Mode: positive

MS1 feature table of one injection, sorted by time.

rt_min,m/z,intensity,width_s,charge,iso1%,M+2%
11.56,598.319,8.1e0,3,-,-,-
11.57,528.232,9.1e0,7,-,-,-
11.59,507.268,3.7e1,13,-,-,-
11.59,354.275,3.6e1,4,-,-,-
11.59,488.242,3.0e1,7,-,-,-
11.59,460.286,2.4e1,12,-,-,-
11.59,261.221,3.7e1,5,-,-,-
11.59,115.964,2.4e1,26,-,-,-
11.59,143.958,1.7e1,5,-,-,-
11.59,101.070,1.6e1,6,-,-,-
11.60,527.235,2.3e1,2,-,-,-
11.60,542.304,2.2e1,3,-,-,-
11.60,130.004,1.5e1,9,-,-,-
11.60,553.260,1.3e1,4,-,-,-
11.62,532.346,4.3e1,15,-,-,-
11.62,128.952,2.7e1,25,-,-,-
11.63,560.370,2.9e1,2,-,-,-
11.63,619.255,2.1e1,5,-,-,-
11.63,286.125,1.2e1,8,-,-,-
11.63,139.025,7.1e0,5,-,-,-
11.64,412.204,2.4e1,10,-,-,-
11.64,598.293,1.1e1,9,-,-,-
11.64,415.216,8.1e0,2,-,-,-
11.64,111.518,2.4e1,7,-,-,-
11.64,112.517,1.7e1,7,-,-,-
11.64,102.012,9.7e0,5,-,-,-
11.65,184.987,3.2e1,21,-,-,-
11.67,338.271,1.4e1,6,-,-,-
11.67,100.009,1.0e1,8,-,-,-
11.67,140.958,9.1e0,5,-,-,-
11.68,243.882,9.1e0,3,-,-,-
11.68,454.283,8.1e0,3,-,-,-
11.69,597.299,3.5e1,9,-,-,-
11.69,140.993,1.7e1,3,-,-,-
11.70,159.969,1.2e1,4,-,-,-
11.70,143.961,2.6e1,7,-,-,-
11.70,406.180,1.0e1,2,-,-,-
11.71,156.985,1.0e1,6,-,-,-
11.72,336.254,1.4e1,5,-,-,-
11.72,137.967,8.2e0,6,-,-,-
11.73,522.269,4.1e1,6,-,-,-
11.74,186.968,4.1e1,4,-,-,-
11.75,130.967,2.7e1,15,-,-,-
11.75,523.286,1.6e1,4,-,-,-
11.75,337.278,5.4e1,5,-,-,-
11.75,158.003,2.2e1,11,-,-,-
11.76,1103.545,1.3e1,5,-,-,-
11.76,110.521,8.1e0,5,-,-,-
11.77,241.889,1.9e1,7,-,-,-
11.77,454.289,1.4e1,3,-,-,-
11.77,100.011,1.1e1,3,-,-,-
11.78,111.521,2.9e1,15,-,-,-
11.78,223.981,1.4e1,7,-,-,-
11.78,280.238,1.4e1,6,-,-,-
11.79,338.271,1.3e1,5,-,-,-
11.79,130.008,1.3e1,6,-,-,-
11.80,522.280,5.2e1,13,-,-,-
11.80,489.257,2.7e1,7,-,-,-
11.81,597.292,3.6e1,5,-,-,-
11.82,140.998,2.6e1,7,-,-,-
11.83,112.515,2.0e1,4,-,-,-
11.84,113.017,1.7e1,6,-,-,-
11.84,100.009,1.5e1,6,-,-,-
11.84,130.012,1.1e1,5,-,-,-
11.84,117.955,1.0e1,5,-,-,-
11.85,496.336,4.5e1,7,-,-,-
11.86,141.962,4.3e1,15,-,-,-
11.86,261.224,1.0e1,7,-,-,-
11.87,140.994,2.0e1,9,-,-,-
11.87,433.229,9.1e0,4,-,-,-
11.87,792.557,8.1e0,7,-,-,-
11.90,113.013,1.8e1,2,-,-,-
11.90,533.383,8.1e0,3,-,-,-
11.91,143.959,2.6e1,4,-,-,-
11.91,459.331,1.1e1,3,-,-,-
11.91,704.517,8.1e0,6,-,-,-
11.91,182.971,2.5e1,7,-,-,-
11.92,507.270,2.4e1,5,-,-,-
11.94,113.965,4.8e1,43,-,-,-
11.94,223.986,1.3e1,4,-,-,-
11.96,454.374,1.8e1,4,-,-,-
11.96,117.959,1.2e1,8,-,-,-
11.96,563.186,7.9e0,3,-,-,-
11.97,482.389,9.1e0,3,-,-,-
11.97,529.414,1.3e1,3,-,-,-
11.97,101.010,9.9e0,7,-,-,-
11.98,322.294,1.5e1,5,-,-,-
11.99,471.250,1.6e1,2,-,-,-
11.99,117.963,1.3e1,6,-,-,-
11.99,130.008,1.3e1,8,-,-,-
11.99,153.976,1.2e1,5,-,-,-
12.00,507.259,2.1e1,4,-,-,-
12.00,586.457,7.1e0,5,-,-,-
12.01,357.262,5.4e1,3,-,-,-
12.01,141.000,2.0e1,8,-,-,-
12.02,528.405,3.2e1,5,-,-,-
12.02,349.291,1.1e1,4,-,-,-
12.02,542.434,9.1e0,4,-,-,-
12.02,115.966,2.8e1,20,-,-,-
12.03,507.277,1.5e1,4,-,-,-
12.03,110.518,7.1e0,7,-,-,-
12.04,223.987,1.2e1,3,-,-,-
12.05,433.228,1.5e1,4,-,-,-
12.05,114.972,9.1e0,4,-,-,-
12.05,102.012,7.7e0,6,-,-,-
12.06,423.333,3.5e1,12,-,-,-
12.06,467.356,1.8e1,8,-,-,-
12.06,352.298,8.1e0,3,-,-,-
12.06,169.987,8.1e0,4,-,-,-
12.07,291.252,3.0e1,7,-,-,-
12.07,381.344,1.8e1,4,-,-,-
12.07,459.322,1.1e1,4,-,-,-
12.08,528.410,4.1e1,4,-,-,-
12.08,111.521,3.5e1,14,-,-,-
12.08,579.294,2.7e1,11,-,-,-
12.08,111.982,1.3e1,12,-,-,-
12.08,445.317,4.6e1,7,-,-,-
12.08,130.010,1.0e1,4,-,-,-
12.08,101.508,7.6e0,7,-,-,-
12.09,336.291,4.7e1,3,-,-,-
12.09,186.963,3.0e1,8,-,-,-
12.09,130.966,1.9e1,11,-,-,-
12.11,113.016,2.5e1,15,-,-,-
12.11,223.996,9.1e0,3,-,-,-
12.12,485.392,2.2e1,6,-,-,-
12.12,138.982,1.1e1,3,-,-,-
12.13,396.333,4.7e1,5,-,-,-
12.13,467.354,2.0e1,3,-,-,-
12.13,137.966,1.7e1,4,-,-,-
12.13,402.282,1.8e1,5,-,-,-
12.13,349.295,1.7e1,4,-,-,-
12.14,366.318,4.9e1,4,-,-,-
12.15,158.963,5.3e1,7,-,-,-
12.15,125.965,9.0e0,7,-,-,-
12.15,112.961,8.2e0,4,-,-,-
12.15,124.955,8.1e0,3,-,-,-
12.17,278.190,9.1e0,8,-,-,-
12.18,243.889,1.4e1,5,-,-,-
12.19,277.182,3.4e1,5,-,-,-
12.19,415.301,2.8e1,11,-,-,-
12.19,128.951,2.5e1,6,-,-,-
12.20,111.518,3.3e1,4,-,-,-
12.20,455.290,3.1e1,4,-,-,-
12.20,597.296,1.7e1,11,-,-,-
12.20,101.070,9.6e0,5,-,-,-
12.21,184.988,3.9e1,15,-,-,-
12.22,579.291,3.3e1,5,-,-,-
12.22,114.012,8.1e0,4,-,-,-
12.23,327.251,1.4e1,5,-,-,-
12.24,143.961,3.8e1,19,-,-,-
12.24,276.636,7.1e0,8,-,-,-
12.25,112.517,2.6e1,28,-,-,-
12.26,498.357,3.0e1,9,-,-,-
12.27,393.322,1.1e1,4,-,-,-
12.28,186.959,3.0e1,4,-,-,-
12.28,140.955,8.1e0,3,-,-,-
12.29,101.508,9.1e0,12,-,-,-
12.30,115.966,2.4e1,6,-,-,-
12.30,679.402,1.1e1,4,-,-,-
12.30,580.294,1.0e1,3,-,-,-
12.32,144.977,1.4e1,4,-,-,-
12.32,101.075,1.2e1,6,-,-,-
12.33,523.350,4.6e1,4,-,-,-
12.33,110.018,3.8e1,30,-,-,-
12.33,143.960,3.3e1,4,-,-,-
12.33,140.997,2.7e1,5,-,-,-
12.33,149.951,8.1e0,6,-,-,-
12.34,111.521,3.9e1,11,-,-,-
12.35,139.992,4.9e1,5,-,-,-
12.35,115.967,2.8e1,5,-,-,-
12.35,380.338,1.3e1,4,-,-,-
12.35,381.335,7.4e0,5,-,-,-
12.36,130.012,9.1e0,6,-,-,-
12.37,111.980,1.1e1,8,-,-,-
12.37,349.287,1.0e1,5,-,-,-
12.38,158.960,4.5e1,4,-,-,-
12.38,186.966,3.8e1,6,-,-,-
12.38,142.991,1.3e1,5,-,-,-
12.38,110.521,7.1e0,4,-,-,-
12.39,100.010,1.7e1,5,-,-,-
12.40,138.991,8.6e0,5,-,-,-
12.41,115.967,2.9e1,39,-,-,-
12.41,101.076,1.0e1,4,-,-,-
12.42,100.961,7.7e0,5,-,-,-
12.43,243.886,1.6e1,4,-,-,-
12.44,241.887,1.8e1,4,-,-,-
12.44,371.277,9.1e0,3,-,-,-
12.46,184.987,4.4e1,15,-,-,-
12.46,128.951,1.9e1,17,-,-,-
12.46,155.975,8.1e0,2,-,-,-
12.48,679.410,8.1e0,4,-,-,-
12.50,115.963,2.8e1,9,-,-,-
12.50,186.975,2.7e1,7,-,-,-
12.50,112.968,1.7e1,3,-,-,-
12.50,169.986,9.0e0,6,-,-,-
12.52,223.992,2.2e1,10,-,-,-
12.52,100.011,1.3e1,6,-,-,-
12.52,158.964,4.8e1,33,-,-,-
12.52,141.960,3.8e1,8,-,-,-
12.52,335.270,1.7e1,5,-,-,-
12.52,473.342,9.1e0,3,-,-,-
12.53,111.978,1.2e1,9,-,-,-
12.54,313.903,8.1e0,3,-,-,-
12.54,284.911,8.1e0,6,-,-,-
12.54,101.011,8.1e0,4,-,-,-
12.55,241.883,2.2e1,7,-,-,-
12.55,101.507,1.1e1,8,-,-,-
12.56,143.960,4.6e1,9,-,-,-
12.56,101.071,1.8e1,10,-,-,-
12.56,112.960,1.1e1,3,-,-,-
12.59,186.968,3.6e1,9,-,-,-
12.59,512.427,1.5e1,6,-,-,-
12.60,161.969,7.1e0,3,-,-,-
12.61,145.955,2.1e1,5,-,-,-
12.61,138.972,1.2e1,5,-,-,-
12.63,512.408,1.5e1,3,-,-,-
12.64,130.006,1.0e1,14,-,-,-
12.66,241.887,2.4e1,15,-,-,-
12.66,429.314,2.1e1,4,-,-,-
12.66,100.961,1.1e1,3,-,-,-
12.67,100.013,1.4e1,5,-,-,-
12.67,335.274,1.1e1,4,-,-,-
12.68,149.025,2.6e1,14,-,-,-
12.68,223.985,1.7e1,3,-,-,-
12.69,284.912,1.3e1,3,-,-,-
12.69,556.433,8.1e0,4,-,-,-
12.70,142.990,1.2e1,7,-,-,-
12.70,124.957,8.1e0,4,-,-,-
12.71,184.986,4.5e1,14,-,-,-
12.71,513.412,1.0e1,4,-,-,-
12.72,112.968,9.6e0,5,-,-,-
12.73,186.983,2.6e1,4,-,-,-
12.73,468.388,2.1e1,11,-,-,-
12.73,157.999,1.7e1,7,-,-,-
12.74,101.511,8.1e0,3,-,-,-
12.74,243.888,2.4e1,5,-,-,-
12.74,140.948,1.3e1,4,-,-,-
12.74,159.966,8.1e0,4,-,-,-
12.75,141.956,3.6e1,6,-,-,-
12.75,223.988,1.6e1,4,-,-,-
12.75,407.341,1.5e1,6,-,-,-
12.76,140.999,2.9e1,7,-,-,-
12.76,496.404,1.1e1,8,-,-,-
12.77,182.185,7.8e0,5,-,-,-
12.78,125.978,7.8e0,4,-,-,-
12.79,149.017,7.8e0,3,-,-,-
12.79,113.016,2.7e1,26,-,-,-
12.80,101.077,1.0e1,6,-,-,-
12.80,125.960,8.1e0,3,-,-,-
12.80,101.012,8.1e0,6,-,-,-
12.81,429.312,4.4e1,10,-,-,-
12.81,182.966,3.1e1,5,-,-,-
12.83,100.013,2.4e1,6,-,-,-
12.83,468.396,2.3e1,7,-,-,-
12.83,394.335,1.1e1,5,-,-,-
12.84,241.883,2.4e1,6,-,-,-
12.84,100.009,2.0e1,5,-,-,-
12.84,137.967,1.2e1,3,-,-,-
12.85,141.959,3.3e1,3,-,-,-
12.85,130.968,1.2e1,6,-,-,-
12.85,335.270,1.0e1,4,-,-,-
12.85,128.953,1.5e1,5,-,-,-
12.86,111.522,4.5e1,9,-,-,-
12.86,154.971,1.6e1,4,-,-,-
12.86,313.908,9.1e0,5,-,-,-
12.89,101.509,9.7e0,10,-,-,-
12.89,101.007,8.0e0,6,-,-,-
12.90,113.965,3.2e1,36,-,-,-
12.91,165.988,2.1e1,21,-,-,-
12.91,241.890,1.7e1,3,-,-,-
12.92,424.374,1.2e1,7,-,-,-
12.92,339.155,8.1e0,4,-,-,-
12.94,385.295,2.9e1,16,-,-,-
12.94,367.374,7.1e0,7,-,-,-
12.97,241.884,2.3e1,5,-,-,-
12.97,510.328,1.3e1,4,-,-,-
12.98,182.965,2.9e1,3,-,-,-
12.98,335.258,1.7e1,5,-,-,-
12.98,112.963,1.1e1,4,-,-,-
12.98,380.333,1.1e1,8,-,-,-
12.99,243.889,2.5e1,5,-,-,-
12.99,509.284,2.3e1,9,-,-,-
13.00,140.996,2.6e1,5,-,-,-
13.00,338.277,2.0e1,7,-,-,-
13.01,101.071,1.5e1,5,-,-,-
13.01,473.343,1.4e1,4,-,-,-
13.01,158.004,1.2e1,9,-,-,-
13.01,137.965,1.5e1,14,-,-,-
13.01,140.951,1.2e1,6,-,-,-
13.02,111.520,4.7e1,36,-,-,-
13.04,125.970,1.5e1,4,-,-,-
13.04,394.352,1.4e1,5,-,-,-
13.05,570.449,9.1e0,7,-,-,-
13.05,244.886,8.2e0,5,-,-,-
13.06,178.985,1.0e1,5,-,-,-
13.06,588.359,8.0e0,3,-,-,-
13.06,183.956,7.6e0,4,-,-,-
13.06,873.505,1.6e1,5,-,-,-
13.06,128.952,1.4e1,8,-,-,-
13.08,660.359,8.1e0,5,-,-,-
13.08,101.010,8.1e0,3,-,-,-
13.09,243.883,2.6e1,6,-,-,-
13.09,117.959,1.5e1,4,-,-,-
13.10,143.961,4.6e1,24,-,-,-
13.12,158.004,1.4e1,3,-,-,-
13.12,101.069,1.3e1,9,-,-,-
13.12,138.973,9.1e0,6,-,-,-
13.13,111.522,4.6e1,9,-,-,-
13.13,100.012,2.3e1,6,-,-,-
13.13,114.015,1.1e1,12,-,-,-
13.14,141.962,3.9e1,4,-,-,-
13.14,549.411,1.0e1,6,-,-,-
13.15,465.223,1.3e1,3,-,-,-
13.16,466.220,1.5e1,4,-,-,-
13.16,357.258,7.1e0,4,-,-,-
13.17,158.963,3.2e1,6,-,-,-
13.17,101.508,9.1e0,3,-,-,-
13.18,241.888,2.4e1,7,-,-,-
13.18,117.961,2.2e1,6,-,-,-
13.18,284.911,1.1e1,3,-,-,-
13.18,126.965,8.1e0,5,-,-,-
13.20,158.007,1.6e1,4,-,-,-
13.20,153.963,1.0e1,5,-,-,-
13.20,367.384,7.8e0,3,-,-,-
13.21,385.286,1.0e1,6,-,-,-
13.22,111.521,5.3e1,12,-,-,-
13.22,142.999,1.3e1,4,-,-,-
13.23,144.982,1.8e1,5,-,-,-
13.24,354.938,8.4e0,3,-,-,-
13.27,140.996,3.6e1,14,-,-,-
13.27,101.508,1.4e1,4,-,-,-
13.28,165.986,2.7e1,5,-,-,-
13.28,186.978,3.3e1,4,-,-,-
13.28,417.235,1.5e1,5,-,-,-
13.28,101.503,1.2e1,5,-,-,-
13.28,435.249,9.1e0,5,-,-,-
13.32,401.291,9.1e0,2,-,-,-
13.33,539.200,1.4e1,3,-,-,-
13.33,112.972,7.1e0,5,-,-,-
13.34,115.965,3.4e1,23,-,-,-
13.34,243.889,2.6e1,3,-,-,-
13.34,531.389,1.1e1,6,-,-,-
13.35,182.967,3.4e1,4,-,-,-
13.35,156.994,1.4e1,3,-,-,-
13.35,140.957,9.1e0,5,-,-,-
13.36,487.356,2.3e1,8,-,-,-
13.36,540.187,1.0e1,4,-,-,-
13.36,149.989,7.7e0,3,-,-,-
13.37,137.965,1.4e1,6,-,-,-
13.37,163.988,8.1e0,4,-,-,-
13.38,337.282,4.2e1,4,-,-,-
13.39,144.985,1.2e1,6,-,-,-
13.39,158.964,2.9e1,12,-,-,-
13.40,337.276,4.5e1,14,-,-,-
13.40,243.885,3.2e1,8,-,-,-
13.40,128.948,1.3e1,5,-,-,-
13.40,491.165,1.3e1,4,-,-,-
13.41,465.265,4.9e1,6,-,-,-
13.41,182.962,2.9e1,3,-,-,-
13.41,141.960,2.5e1,5,-,-,-
13.41,165.990,1.7e1,10,-,-,-
13.42,141.984,3.2e1,6,-,-,-
13.42,186.974,3.1e1,8,-,-,-
13.43,483.272,2.4e1,5,-,-,-
13.44,448.261,1.7e1,4,-,-,-
13.44,443.334,1.3e1,4,-,-,-
13.44,125.975,7.4e0,6,-,-,-
13.45,100.011,1.8e1,9,-,-,-
13.47,110.018,3.0e1,18,-,-,-
13.47,117.958,1.1e1,8,-,-,-
13.47,124.960,8.5e0,6,-,-,-
13.48,241.888,2.8e1,10,-,-,-
13.49,113.963,2.6e1,4,-,-,-
13.49,484.262,9.1e0,6,-,-,-
13.50,291.608,1.0e1,2,-,-,-
13.50,505.252,2.9e1,2,-,-,-
13.52,242.889,7.7e0,3,-,-,-
13.52,167.985,7.1e0,5,-,-,-
13.53,537.181,1.7e1,3,-,-,-
13.54,491.272,1.6e1,3,-,-,-
13.56,145.954,2.9e1,8,-,-,-
13.56,186.979,3.6e1,4,-,-,-
13.56,158.964,2.8e1,5,-,-,-
13.57,417.233,1.5e1,4,-,-,-
13.57,506.253,1.3e1,8,-,-,-
13.58,290.612,2.6e1,21,2,19,-
13.58,466.257,2.2e1,5,-,-,-
13.58,165.991,2.1e1,17,-,-,-
13.58,137.968,1.6e1,7,-,-,-
13.58,304.979,1.4e1,4,-,-,-
13.58,284.908,1.2e1,5,-,-,-
13.59,539.196,5.3e1,7,-,-,-
13.59,182.965,3.6e1,5,-,-,-
13.59,443.341,2.1e1,6,-,-,-
13.59,578.195,1.7e1,3,-,-,-
13.60,541.180,3.3e1,5,-,-,-
13.61,483.277,3.3e1,5,-,-,-
13.61,270.098,3.2e1,14,-,-,-
13.61,142.992,2.1e1,9,-,-,-
13.61,300.971,1.3e1,8,-,-,-
